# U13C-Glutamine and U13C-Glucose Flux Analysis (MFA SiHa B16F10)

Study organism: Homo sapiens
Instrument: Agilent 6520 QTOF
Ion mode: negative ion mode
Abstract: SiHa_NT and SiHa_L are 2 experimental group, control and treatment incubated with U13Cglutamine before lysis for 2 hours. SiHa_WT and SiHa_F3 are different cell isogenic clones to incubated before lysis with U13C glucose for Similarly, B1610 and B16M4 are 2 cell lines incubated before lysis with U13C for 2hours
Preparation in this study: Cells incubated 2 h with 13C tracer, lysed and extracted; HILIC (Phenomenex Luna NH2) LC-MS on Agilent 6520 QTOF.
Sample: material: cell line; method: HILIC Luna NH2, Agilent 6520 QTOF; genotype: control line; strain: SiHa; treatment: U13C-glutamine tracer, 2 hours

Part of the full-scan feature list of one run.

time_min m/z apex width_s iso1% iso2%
9.77 115.021 8.9e3 14 - -
9.77 181.050 3.6e3 13 - -
9.79 221.012 2.0e4 13 14 6
9.82 187.041 1.3e5 8 8 -
9.82 186.045 3.0e4 9 - -
9.82 270.975 1.0e4 17 - -
9.84 288.985 6.5e3 14 20 11
9.89 189.041 9.5e3 16 - -
9.92 316.119 5.2e3 15 - -
9.94 160.061 4.4e3 18 - -
9.97 452.176 5.1e3 24 - -
10.02 226.089 5.4e3 21 15 -
10.04 276.062 4.4e3 16 - -
10.05 323.079 6.0e3 22 - -
10.05 446.190 3.5e3 9 - -
10.07 254.079 2.4e4 22 13 38
10.07 445.199 1.4e4 15 - -
10.07 549.174 4.2e3 15 30 10
10.09 218.103 4.7e5 21 10 2
10.09 437.212 3.2e4 16 - -
10.09 321.080 7.9e3 23 - -
10.09 88.041 6.2e3 21 - -
10.09 444.203 3.5e3 17 - -
10.10 322.077 3.2e4 24 - -
10.10 146.081 2.3e4 21 - -
10.10 400.054 5.9e3 27 - -
10.14 216.086 3.7e3 25 - -
10.24 154.062 7.3e4 46 - -
10.25 128.035 2.2e4 18 8 -
10.25 372.106 8.6e3 15 20 -
10.27 133.052 3.2e4 20 - -
10.29 152.995 2.5e4 17 - -
10.34 155.064 6.6e3 43 - -
10.35 287.142 4.5e3 22 - -
10.44 214.048 1.8e4 34 - -
10.52 146.046 2.8e4 21 8 -
10.59 280.135 3.7e3 21 32 -
10.64 207.069 9.6e3 97 - -
10.72 211.000 4.1e3 17 - -
10.72 391.288 3.5e3 127 - -
10.80 274.127 4.0e3 18 22 -
10.82 208.934 3.5e3 31 - -
10.85 273.127 2.2e4 20 28 -
10.87 172.957 2.3e4 192 - -
10.87 135.030 1.7e4 38 5 -
10.90 232.924 6.0e3 55 - -
10.90 136.937 3.7e3 66 - -
10.94 176.044 5.8e3 72 - -
11.17 188.939 4.3e3 24 - -
11.27 247.036 3.3e3 12 - -
11.35 441.131 4.2e3 37 - -
11.40 358.938 4.4e3 11 22 -
11.57 165.040 3.8e3 61 - -
11.64 127.001 4.9e3 61 - -
11.65 440.940 4.6e3 62 - -
11.65 405.156 4.1e3 97 - -
11.67 358.943 5.3e3 87 - -
11.69 305.022 2.9e4 60 11 -
11.69 388.028 3.6e3 44 - -
11.70 574.992 7.2e3 50 20 -
11.70 509.019 5.3e3 54 19 -
11.74 223.020 1.7e4 66 - -
11.74 522.937 3.9e3 34 - -
11.75 410.987 1.8e4 76 13 -
11.75 469.028 1.2e4 49 16 -
11.79 551.030 7.0e3 42 - -
11.80 387.025 2.5e4 54 - -
11.80 345.015 1.9e4 73 12 -
11.80 142.020 1.0e4 85 - -
11.80 181.009 5.6e3 120 - -
11.84 427.017 9.7e3 63 - -
11.84 656.992 3.5e3 43 25 -
11.85 504.995 3.5e3 48 - -
11.90 492.989 1.1e4 58 - -
11.90 422.992 3.5e3 60 22 -
11.94 141.017 2.0e5 83 - -
11.94 362.971 3.9e3 83 15 -
11.95 59.015 4.1e4 91 - -
11.95 263.011 6.5e3 87 - -
11.95 245.043 5.1e3 33 - -
11.95 276.942 4.1e3 134 - -
11.97 340.989 5.0e3 72 - -
12.00 532.981 4.8e3 56 - -
12.09 195.051 1.5e4 36 9 -
12.10 151.026 1.8e4 21 9 -
12.12 450.979 6.3e3 81 - -
12.15 328.984 1.7e4 92 - -
12.17 280.969 4.1e3 85 - -
12.20 368.976 7.4e3 95 - -
12.30 255.107 5.1e3 46 - -
12.30 434.947 4.3e3 91 - -
12.32 308.098 3.4e3 25 - -
12.34 173.104 9.7e3 60 - -
12.42 246.981 1.7e4 116 - -
12.44 232.926 5.0e3 69 - -
12.57 176.983 2.1e4 135 - -
12.57 270.941 5.0e3 63 - -
12.59 204.970 5.6e3 72 - -
12.62 286.973 6.9e3 89 - -
12.62 352.944 5.5e3 64 13 -
12.62 310.933 3.4e3 54 - -
13.00 198.965 5.8e3 69 10 -
13.02 400.867 4.3e3 38 - -
13.02 156.953 4.1e3 50 - -
13.04 334.895 5.2e3 38 - -
13.04 254.960 5.1e3 146 - -
13.05 167.021 7.9e3 17 - -
13.09 294.903 7.8e3 43 - -
13.10 116.964 6.0e3 53 - -
13.10 194.939 4.8e3 54 - -
13.12 188.939 1.4e4 47 3 -
13.12 154.947 1.4e4 75 - -
13.14 228.931 5.7e3 41 - -
13.14 122.968 3.6e3 40 - -
13.19 333.059 7.2e3 19 - -
13.24 259.978 5.7e3 15 11 13
13.25 299.969 3.6e3 14 - -
13.27 194.006 4.6e3 9 - -
13.29 240.030 3.9e3 8 - -
13.30 158.028 1.4e4 23 - -
13.34 157.024 3.4e3 22 - -
13.35 154.014 2.7e4 23 - -
13.35 309.033 6.6e3 17 - -
13.37 335.030 8.3e3 18 10 -
13.39 88.044 4.4e3 20 - -
13.39 156.021 4.3e3 22 - -
13.39 446.086 3.5e3 10 - -
13.40 291.066 2.5e4 15 - -
13.40 313.048 7.6e3 16 - -
13.42 287.053 2.2e4 15 14 26
13.42 134.039 1.8e4 21 - -
13.42 331.017 8.0e3 16 - -
13.42 309.037 6.8e3 11 - -
13.42 114.022 3.4e3 19 - -
13.44 132.033 1.5e5 21 - -
13.44 136.046 8.3e4 21 1 1
13.44 350.048 1.0e4 21 15 -
13.44 115.006 7.4e3 21 - -
13.44 290.062 5.6e3 15 - -
13.44 354.061 5.1e3 17 - -
13.44 509.081 3.6e3 15 - -
13.44 293.072 3.5e3 15 - -
13.45 323.050 1.2e4 20 - -
13.45 332.078 7.3e3 22 - -
13.45 295.079 6.3e3 17 - -
13.47 135.043 1.8e4 21 - -
13.47 327.063 7.8e3 19 - -
13.47 505.068 3.6e3 17 - -
13.49 328.066 1.3e4 22 15 23
13.49 304.078 7.9e3 20 - -
13.49 349.045 5.7e3 22 - -
13.49 326.062 4.4e3 20 - -
13.49 307.087 3.8e3 18 - -
13.50 308.090 6.0e3 20 - -
13.52 305.081 1.4e4 21 - -
13.52 310.098 1.3e4 21 - -
13.52 345.032 8.7e3 23 - -
13.52 309.092 4.1e3 18 - -
13.54 306.084 2.5e4 21 - -
13.54 301.068 2.2e4 20 19 19
13.54 524.098 3.4e3 18 - -
13.55 519.082 5.7e3 17 27 26
13.57 250.032 4.0e3 35 - -
13.57 523.095 3.4e3 21 - -
13.60 228.050 3.3e3 29 - -
13.62 318.091 9.9e3 18 - -
13.62 150.060 9.8e3 25 - -
13.62 255.048 4.3e3 37 - -
13.62 233.066 4.0e3 24 - -
13.64 151.064 2.3e5 24 1 1
13.64 168.029 4.0e4 31 - -
13.64 133.051 2.7e4 27 - -
13.64 128.036 2.5e4 23 - -
13.64 323.107 1.1e4 15 22 -
13.64 345.087 6.7e3 22 23 -
13.64 131.047 5.3e3 26 - -
13.64 367.072 4.4e3 22 26 -
13.64 362.055 4.3e3 21 40 -
13.65 146.047 2.1e5 24 8 6
13.65 320.098 4.7e4 18 12 9
13.65 149.057 4.4e4 24 - -
13.65 342.080 2.9e4 20 13 8
13.65 315.081 2.4e4 18 16 13
13.65 337.063 1.4e4 21 18 14
13.65 340.074 5.5e3 21 - -
13.67 173.045 4.3e4 30 - -
13.67 325.115 2.6e4 19 - -
13.67 364.062 2.2e4 20 14 10
13.67 369.078 1.1e4 21 - -
13.67 171.039 7.8e3 31 - -
13.67 533.096 6.7e3 16 - -
13.69 347.097 1.4e4 21 - -
13.69 359.045 1.0e4 20 20 18
13.69 538.112 7.1e3 18 - -
13.69 555.078 4.2e3 16 26 21
13.70 560.095 4.3e3 18 - -
13.74 169.031 4.0e3 22 - -
13.79 404.054 3.8e3 22 16 -
13.80 279.009 6.2e3 25 - -
13.80 213.037 5.8e3 28 - -
